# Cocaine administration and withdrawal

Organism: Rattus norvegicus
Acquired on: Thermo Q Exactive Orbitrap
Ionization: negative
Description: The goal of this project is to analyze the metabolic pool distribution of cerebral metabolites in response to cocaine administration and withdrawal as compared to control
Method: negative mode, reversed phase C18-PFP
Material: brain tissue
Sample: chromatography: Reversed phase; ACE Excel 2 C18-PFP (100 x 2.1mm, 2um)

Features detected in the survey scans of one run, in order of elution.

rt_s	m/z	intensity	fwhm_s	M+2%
189	701.0	9.1e3	3	-
189	328.0	8.5e3	4	-
189	585.3	6.1e3	4	-
189	319.2	5.5e3	2	-
189	279.4	5.4e3	1	-
189	550.2	5.7e3	2	-
189	586.4	5.6e3	4	-
189	458.2	1.3e4	3	-
190	605.1	1.1e4	3	28
190	223.2	5.9e3	3	-
190	911.5	5.4e3	4	-
191	989.7	6.0e3	5	-
191	431.2	3.4e4	2	11
192	537.3	6.2e3	3	-
192	885.8	5.3e3	4	-
193	961.6	1.3e4	4	-
193	285.3	1.1e4	2	-
193	740.0	7.6e3	2	-
193	962.3	1.7e4	3	-
193	505.4	7.0e3	2	-
193	767.2	6.7e3	5	-
194	488.2	1.5e4	2	-
194	983.7	5.4e3	6	-
194	993.4	6.2e3	5	-
195	319.9	1.0e4	2	-
195	458.2	1.1e4	2	-
195	391.2	6.9e3	6	-
195	383.0	6.6e3	3	-
196	695.1	9.6e3	4	-
196	926.9	5.5e3	4	-
196	796.6	5.3e3	4	-
196	675.1	1.1e4	2	-
196	359.1	9.1e3	3	-
196	190.1	7.2e3	2	-
196	695.7	6.3e3	2	-
197	967.4	7.6e3	3	-
197	390.3	7.1e3	2	-
198	197.0	1.4e4	3	-
198	322.3	6.6e3	2	-
198	341.2	6.2e3	4	-
199	407.2	6.1e3	2	-
199	476.3	1.7e4	2	10
199	243.2	9.7e3	2	-
199	240.1	8.0e3	2	-
200	708.7	6.3e3	4	-
200	836.4	6.1e3	2	-
200	850.6	8.9e3	3	-
201	988.1	1.7e4	2	-
201	304.2	2.1e4	2	-
201	719.2	9.4e3	4	-
201	493.4	8.1e3	2	-
201	359.3	7.7e3	3	-
201	405.3	6.7e3	3	-
201	988.8	6.5e3	3	-
201	372.3	5.6e3	3	-
202	350.2	2.2e4	2	15
202	279.2	1.1e4	3	-
202	421.3	6.7e3	2	-
202	326.3	6.6e3	2	-
202	670.1	5.6e3	3	-
203	460.2	3.1e4	2	-
203	409.3	2.4e4	2	-
203	292.2	8.7e3	2	-
203	190.0	7.7e3	2	-
203	868.6	6.5e3	5	-
203	213.1	1.0e4	3	-
203	864.2	7.1e3	3	-
203	215.2	5.7e3	3	-
203	634.5	5.4e3	6	-
204	322.3	1.1e4	2	-
204	952.6	6.9e3	5	-
204	633.5	6.8e3	5	-
204	796.8	6.5e3	4	-
204	383.1	5.7e3	2	-
204	605.0	2.3e4	3	12
204	721.0	7.8e3	3	-
204	627.0	5.5e3	4	-
205	335.1	3.0e4	2	-
205	255.2	1.7e4	5	-
205	488.3	1.2e4	2	-
205	664.5	9.3e3	4	-
205	540.2	6.2e3	3	-
205	798.3	1.1e4	3	-
205	924.3	7.2e3	5	-
205	451.4	5.3e3	3	-
206	281.2	1.7e4	2	-
206	798.6	1.6e4	4	-
206	902.8	7.1e3	5	-
206	889.3	5.7e3	5	-
206	537.3	5.5e3	11	-
206	324.2	2.1e4	2	-
206	903.2	6.7e3	3	-
206	902.3	6.6e3	3	-
206	794.0	6.5e3	4	-
207	794.8	6.8e3	2	-
207	866.5	7.7e3	3	-
207	867.3	7.6e3	2	-
207	809.5	5.9e3	4	-
207	947.7	5.7e3	3	-
208	896.6	1.9e4	3	12
